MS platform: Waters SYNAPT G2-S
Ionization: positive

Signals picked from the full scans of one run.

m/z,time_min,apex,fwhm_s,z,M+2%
361.171,0.66,8.6e3,4,1,-
112.051,0.66,8.2e3,4,-,-
215.016,0.68,9.1e4,4,1,1
423.009,0.68,7.7e3,3,1,-
210.060,0.68,7.4e3,5,-,-
393.982,0.68,7.0e3,3,1,-
146.093,0.69,5.8e4,3,-,-
217.130,0.69,4.8e4,3,-,-
209.056,0.69,2.7e4,3,-,-
286.140,0.69,2.0e4,4,-,-
267.058,0.69,1.4e4,3,-,-
191.045,0.69,1.1e4,3,-,-
155.045,0.69,9.4e3,3,-,-
179.045,0.69,7.2e3,3,-,-
186.087,0.69,6.8e3,3,-,-
217.155,0.69,6.1e3,4,-,-
125.035,0.69,6.0e3,3,-,-
245.077,0.69,5.4e3,6,-,-
158.118,0.71,7.0e5,3,1,-
204.123,0.71,1.3e5,4,1,-
314.123,0.71,3.5e4,6,-,-
139.051,0.71,3.4e4,4,-,-
262.129,0.71,2.6e4,3,1,-
169.036,0.71,2.1e4,4,-,-
130.087,0.71,1.7e4,4,1,-
343.161,0.71,1.6e4,3,1,-
333.140,0.71,1.4e4,4,-,-
137.046,0.71,1.3e4,3,-,-
231.098,0.71,1.0e4,5,1,-
188.103,0.71,1.0e4,4,-,-
145.050,0.71,8.6e3,4,-,-
138.091,0.71,8.5e3,4,-,-
356.134,0.71,8.2e3,5,-,-
155.082,0.71,7.2e3,4,-,-
124.040,0.71,7.1e3,3,-,-
116.071,0.71,6.9e3,4,-,-
258.108,0.71,6.8e3,3,-,-
121.065,0.71,6.4e3,6,-,-
196.061,0.71,6.0e3,5,1,-
244.118,0.71,6.0e3,3,-,-
189.087,0.71,5.4e3,6,-,-
123.056,0.73,1.6e4,4,-,-
424.181,0.73,6.7e3,4,-,-
133.032,0.75,5.0e4,3,-,-
301.151,0.75,2.1e4,3,-,-
228.098,0.75,1.8e4,4,-,-
190.119,0.75,9.0e3,5,-,-
166.098,0.75,6.3e3,4,-,-
259.129,0.76,7.4e4,5,1,-
213.123,0.76,2.4e4,5,-,-
469.105,0.76,1.5e4,6,-,-
330.059,0.76,1.1e4,4,-,-
241.129,0.76,5.5e3,3,-,-
229.155,0.78,5.1e4,6,1,1
255.134,0.78,1.8e4,4,-,-
182.082,0.78,1.0e4,4,-,-
126.092,0.80,1.8e4,5,-,-
294.100,0.80,1.5e4,5,-,-
160.134,0.80,1.5e4,7,-,-
332.134,0.80,1.5e4,7,-,-
276.090,0.80,1.1e4,5,-,-
126.055,0.80,8.5e3,5,-,-
182.067,0.80,8.3e3,5,-,-
311.037,0.80,6.7e3,5,-,-
340.063,0.80,5.6e3,5,-,-
202.119,0.81,6.7e4,6,1,-
397.087,0.81,1.1e4,4,-,-
158.093,0.81,8.8e3,4,-,-
456.153,0.84,2.3e4,4,1,-
474.163,0.84,1.8e4,4,1,8
152.057,0.84,1.5e4,5,-,-
212.053,0.84,1.3e4,5,-,-
130.050,0.84,9.0e3,6,1,-
170.081,0.86,8.7e3,6,-,-
314.123,0.86,6.7e3,5,-,-
136.076,0.88,2.1e4,4,-,-
182.082,0.88,1.7e4,4,1,-
165.055,0.88,1.5e4,6,-,-
123.044,0.88,1.3e4,6,-,-
344.134,0.88,1.1e4,4,-,-
147.044,0.88,9.1e3,4,-,-
168.102,0.88,8.2e3,4,-,-
238.093,0.88,6.0e3,5,-,-
160.108,0.89,1.0e4,3,1,-
289.140,0.89,8.2e3,4,-,-
384.151,0.89,7.9e3,4,-,-
200.103,0.89,5.9e3,4,-,-
271.140,0.91,5.8e5,3,1,1
204.134,0.91,3.1e4,3,-,-
229.129,0.91,1.3e4,3,-,-
166.098,0.91,8.5e3,3,-,-
262.038,0.91,5.6e3,3,-,-
252.073,0.95,7.4e3,3,-,-
142.050,0.95,5.9e3,4,-,-
245.161,0.95,5.4e3,3,-,-
241.155,0.96,8.9e3,25,-,-
289.150,0.96,8.1e3,3,-,-
675.105,0.96,5.3e3,3,-,-
248.149,0.98,7.1e4,4,1,-
526.127,1.00,9.1e3,4,-,-
122.060,1.00,7.2e3,3,-,-
202.017,1.00,6.1e3,4,-,-
174.124,1.01,1.6e5,4,-,-
365.174,1.01,1.1e4,5,-,-
267.134,1.03,1.2e6,4,1,1
268.104,1.03,8.6e4,3,-,-
136.062,1.03,7.0e4,3,-,-
245.161,1.05,1.1e4,4,-,-
136.040,1.08,9.0e4,4,-,-
152.057,1.08,6.7e4,5,-,-
154.050,1.08,2.8e4,4,-,-
297.144,1.08,1.1e4,5,1,-
326.087,1.08,8.3e3,5,-,-
135.030,1.08,5.9e3,6,-,-
137.046,1.11,3.4e4,4,-,-
330.059,1.11,1.1e4,4,-,-
196.097,1.11,9.7e3,4,-,-
185.092,1.11,7.3e3,4,-,-
153.066,1.13,1.3e5,5,1,-
174.124,1.15,4.0e4,4,1,-
226.155,1.16,8.3e3,3,-,-
276.144,1.18,3.3e4,5,1,2
166.050,1.18,9.1e3,4,-,-
184.061,1.18,6.7e3,4,-,-
343.063,1.18,5.8e3,4,-,-
239.101,1.20,1.2e4,4,1,-
112.076,1.20,8.3e3,4,1,-
142.087,1.20,7.4e3,4,-,-
140.082,1.21,5.9e3,4,-,-
155.082,1.25,8.3e3,3,-,-
203.082,1.25,6.7e3,3,1,-
139.050,1.27,9.8e3,5,-,-
184.097,1.27,8.3e3,3,-,-
275.110,1.27,7.5e3,3,-,-
229.155,1.28,6.6e4,4,1,-
438.197,1.28,1.6e4,4,1,5
456.207,1.28,7.5e3,7,1,-
303.112,1.28,5.6e3,4,-,-
144.066,1.32,5.5e3,5,-,-
338.087,1.33,1.7e4,5,-,-
313.139,1.33,7.8e3,5,-,-
295.129,1.33,6.7e3,5,-,-
262.165,1.35,4.5e4,4,-,-
166.073,1.35,3.9e4,5,-,-
150.092,1.35,1.0e4,6,-,-
283.140,1.35,9.9e3,8,-,-
285.156,1.38,9.3e4,4,-,-
239.101,1.38,9.7e3,5,-,-
112.076,1.38,9.4e3,4,-,-
152.057,1.38,6.2e3,6,-,-
238.119,1.38,5.8e3,7,-,-
282.147,1.38,5.4e3,6,-,-
281.149,1.40,1.0e4,9,-,-
297.108,1.40,5.7e3,7,-,-
254.102,1.41,2.9e4,4,1,-
245.150,1.41,1.8e4,6,1,-
568.271,1.41,1.1e4,4,-,-
132.066,1.41,9.2e3,8,-,-
473.176,1.41,9.1e3,6,1,-
199.108,1.41,8.5e3,4,-,-
302.171,1.41,5.5e3,4,-,-
127.039,1.43,1.3e5,3,-,-
150.058,1.43,8.9e3,3,-,-
440.214,1.43,7.8e3,4,-,-
181.097,1.43,5.6e3,7,-,-
382.076,1.45,7.5e4,4,1,-
120.081,1.45,5.7e4,3,-,-
206.045,1.45,2.7e4,4,-,-
182.081,1.45,2.3e4,3,-,-
126.092,1.45,2.1e4,3,-,-
166.086,1.45,1.2e4,4,-,-
172.097,1.45,9.5e3,4,-,-
253.116,1.45,6.0e3,6,-,-
213.123,1.45,5.4e3,4,-,-
310.129,1.47,3.8e4,4,-,-
292.118,1.47,6.6e3,3,-,-
244.118,1.47,6.0e3,6,-,-
297.144,1.48,1.2e6,4,1,1
227.102,1.48,2.0e4,4,-,-
180.088,1.48,8.2e3,5,-,-
192.102,1.48,7.2e3,4,-,-
255.134,1.48,6.3e3,7,-,-
184.097,1.50,2.2e4,4,-,-
189.087,1.50,9.8e3,4,-,-
268.118,1.50,9.4e3,3,-,-
116.071,1.50,8.5e3,4,-,-
243.134,1.50,7.6e3,6,-,-
279.134,1.52,2.9e4,5,1,-
325.139,1.53,4.0e4,3,-,-
226.107,1.53,2.9e4,5,1,-
132.066,1.53,9.4e3,4,-,-
154.050,1.55,6.5e3,4,-,-
311.160,1.57,1.6e5,3,-,-
626.312,1.57,6.7e3,4,1,-
206.045,1.59,2.7e5,3,-,-
178.050,1.59,4.3e4,4,-,-
232.154,1.59,2.8e4,4,-,-
160.040,1.59,2.7e4,5,-,-
247.129,1.59,1.7e4,6,1,-
201.123,1.59,9.5e3,7,-,-
304.175,1.60,3.9e4,5,-,-
467.249,1.60,1.1e4,6,-,-
188.071,1.62,1.2e5,4,-,-
146.060,1.62,4.6e4,5,-,-
229.155,1.62,1.2e4,7,1,-
610.318,1.65,6.5e3,5,1,-
190.050,1.67,1.8e5,3,-,-
144.045,1.67,3.4e4,3,-,-
172.039,1.67,3.0e4,3,-,-
253.154,1.67,1.3e4,5,-,-
150.055,1.67,9.7e3,5,-,-
281.113,1.68,1.2e4,4,-,-
231.170,1.68,7.6e3,8,-,-
214.144,1.68,6.3e3,11,-,-
478.761,1.68,5.6e3,8,-,-
235.108,1.68,5.4e3,4,-,-
107.049,1.70,1.1e4,4,-,-
224.092,1.70,1.0e4,5,-,-
210.112,1.70,6.4e3,4,-,-
585.288,1.70,6.4e3,3,-,-
244.154,1.70,6.1e3,3,-,-
295.129,1.72,7.9e4,3,-,-
166.087,1.72,4.0e4,3,-,-
120.081,1.72,1.1e4,3,-,-
154.086,1.72,5.6e3,3,-,-
401.237,1.72,5.4e3,4,-,-
338.087,1.73,6.1e5,3,-,-
162.055,1.73,1.7e5,4,1,-
346.222,1.73,2.4e4,5,-,-
646.115,1.73,1.2e4,4,-,-
646.315,1.73,1.0e4,4,-,-
263.139,1.73,9.0e3,14,-,-
807.392,1.73,7.7e3,4,2,-
362.217,1.73,7.4e3,3,-,-
559.071,1.73,7.2e3,4,-,-
646.516,1.73,7.2e3,4,-,-
807.643,1.73,6.9e3,4,-,-
645.915,1.73,6.1e3,4,-,-
559.272,1.73,6.0e3,4,-,-
241.086,1.77,6.9e3,4,1,-
147.044,1.79,6.9e4,4,1,-
119.049,1.79,1.6e4,4,-,-
149.060,1.79,7.1e3,6,1,-
239.139,1.80,2.0e4,3,-,-
134.097,1.80,1.1e4,3,-,-
208.097,1.80,8.1e3,4,-,-
197.129,1.80,7.3e3,5,-,-
189.052,1.80,6.6e3,7,1,-
236.092,1.80,5.6e3,5,-,-
377.145,1.82,2.8e4,3,-,-
209.117,1.82,6.0e3,6,-,-
411.162,1.82,5.3e3,4,-,-
234.149,1.84,2.5e4,3,-,-
263.102,1.84,6.6e3,6,-,-
366.154,1.87,8.8e4,4,-,-
164.071,1.87,5.0e4,5,-,-
190.123,1.87,9.6e3,4,-,-
350.123,1.87,7.1e3,4,-,-
118.065,1.89,1.2e4,5,-,-
105.034,1.89,8.1e3,5,-,-
188.074,1.92,2.4e5,4,-,-
255.065,1.92,2.3e5,5,1,-
226.144,1.92,5.5e4,4,-,-
109.101,1.92,8.8e3,4,-,-
279.134,1.93,3.5e4,6,-,-
237.123,1.93,2.8e4,5,-,-
417.117,1.93,2.4e4,3,-,-
251.139,1.93,9.8e3,5,-,-
192.102,1.93,7.3e3,5,-,-
134.097,1.93,5.4e3,5,-,-
285.076,1.95,1.9e4,3,-,-
497.133,1.97,2.2e4,4,-,-
519.114,1.97,1.4e4,3,1,-
197.117,1.99,5.6e3,4,-,-
493.280,2.00,8.4e3,4,1,-
226.144,2.02,4.6e4,3,-,-
428.188,2.02,2.6e4,3,1,-
234.148,2.02,9.7e3,3,-,-
180.139,2.02,7.8e3,3,-,-
444.159,2.02,7.4e3,5,-,-
109.102,2.02,7.3e3,3,-,-
172.097,2.05,3.7e4,3,1,-
251.139,2.05,9.3e3,3,1,-
126.092,2.05,6.0e3,6,-,-
210.110,2.07,6.6e3,3,-,-
257.081,2.09,8.7e4,4,1,-
433.112,2.09,4.2e4,4,1,-
146.060,2.09,2.6e4,4,-,-
225.110,2.11,8.9e3,4,-,-
180.102,2.12,1.1e4,3,-,-
208.097,2.12,6.2e3,4,-,-
182.129,2.16,9.3e3,4,-,-
240.160,2.19,3.1e4,4,-,-
147.044,2.19,7.2e3,6,-,-
431.097,2.20,2.0e4,4,-,-
297.144,2.20,1.4e4,5,1,-
255.065,2.20,1.3e4,4,-,-
319.126,2.20,7.5e3,3,-,-
216.123,2.22,1.7e4,4,-,-
238.105,2.22,1.1e4,4,1,-
528.961,2.24,6.2e3,4,3,-
206.079,2.27,1.2e4,4,-,-
109.065,2.27,6.5e3,4,-,-
266.138,2.29,6.0e3,4,-,-
130.066,2.31,6.9e4,3,-,-
233.092,2.31,1.8e4,3,-,-
182.129,2.32,3.9e4,3,1,-
257.081,2.36,1.4e5,3,1,-
455.094,2.36,1.4e4,4,1,-
433.112,2.36,1.0e4,3,-,-
376.150,2.36,5.8e3,5,-,-
540.289,2.39,1.3e4,4,3,-
809.931,2.39,6.9e3,4,2,-
226.144,2.41,3.5e4,5,1,-
208.095,2.41,2.5e4,5,-,-
186.112,2.41,1.4e4,5,-,-
248.126,2.41,9.1e3,3,-,-
180.138,2.41,7.4e3,3,-,-
266.137,2.41,7.3e3,5,-,-
109.102,2.41,6.0e3,7,1,-
726.328,2.43,7.2e3,5,-,-
447.092,2.45,8.7e4,5,1,-
271.060,2.45,6.9e4,5,1,-
344.207,2.45,2.7e4,4,1,-
433.113,2.45,1.2e4,6,1,-
503.118,2.47,6.5e4,3,1,4
255.065,2.47,2.0e4,3,1,-
316.212,2.49,2.0e4,3,1,-
234.149,2.52,6.3e3,4,-,-
230.139,2.54,3.6e4,4,1,-
273.076,2.54,2.8e4,3,1,-
252.121,2.54,2.6e4,4,1,-
449.108,2.54,1.2e4,3,-,-
212.128,2.54,9.9e3,4,1,-
373.146,2.54,8.6e3,4,-,-
871.946,2.54,6.3e3,4,2,-
316.212,2.56,3.6e4,4,1,2
988.475,2.57,5.8e3,3,2,-
202.123,2.59,2.2e4,4,-,-
226.144,2.59,7.9e3,4,1,-
260.186,2.61,8.4e3,3,-,-
206.082,2.64,6.3e3,4,-,-
239.139,2.66,1.2e4,3,1,3
134.097,2.66,6.9e3,3,-,-
271.060,2.68,9.7e3,5,1,-
191.118,2.74,6.2e3,5,-,-
252.160,2.74,5.6e3,5,-,-
346.223,2.77,7.7e3,4,-,-
267.138,2.79,7.7e3,6,-,-
220.064,2.83,9.3e3,6,1,4
175.148,2.83,5.9e3,4,1,-
309.144,2.88,8.8e3,4,1,-
275.091,2.88,5.6e3,3,-,-
981.977,2.89,7.9e3,4,2,-
177.164,2.91,1.9e4,6,1,-
411.199,2.91,1.4e4,6,1,3
186.113,2.99,1.7e4,4,1,-
200.128,3.01,8.6e3,3,1,-
240.121,3.01,8.1e3,3,-,-
436.160,3.06,2.6e4,4,1,-
243.102,3.06,2.2e4,4,-,-
441.115,3.06,9.1e3,4,1,-
383.112,3.06,6.2e3,4,-,-
297.144,3.15,1.7e4,4,1,-
243.102,3.18,4.9e4,4,1,-
383.112,3.18,3.6e4,4,1,-
436.160,3.18,3.3e4,4,1,3
441.115,3.18,2.3e4,4,1,-
308.104,3.18,1.1e4,4,-,-
419.133,3.18,9.4e3,4,1,-
123.044,3.18,9.0e3,4,1,-
457.084,3.18,7.8e3,4,1,4
107.049,3.18,5.8e3,4,-,-
309.110,3.18,5.6e3,4,1,-
372.238,3.20,7.6e3,4,1,-
238.144,3.21,8.6e3,4,-,-
278.136,3.23,9.8e3,4,1,-
156.066,3.23,7.9e3,4,-,-
163.112,3.23,5.4e3,5,1,-
507.112,3.29,7.7e3,4,1,-
239.139,3.35,6.7e3,4,-,-
632.328,3.47,8.4e3,6,2,-
216.138,3.48,2.6e4,5,1,-
245.096,3.53,1.4e4,5,-,-
519.113,3.56,5.5e4,4,1,4
271.060,3.56,1.1e4,4,1,-
175.148,3.56,6.4e3,4,1,-
409.183,3.56,5.3e3,4,-,-
255.065,3.63,1.3e4,17,-,-
793.894,3.67,8.4e3,4,2,-
270.170,3.73,6.0e4,4,1,-
252.160,3.73,3.9e4,4,-,-
292.152,3.73,2.1e4,4,1,-
177.128,3.73,1.1e4,4,1,-
234.149,3.80,7.0e3,5,1,-
710.689,3.93,7.7e3,7,3,-
255.065,4.49,3.8e4,4,1,-
445.113,4.71,5.9e3,5,1,7
225.110,5.14,5.8e3,7,-,-
919.102,5.28,6.3e3,4,3,-
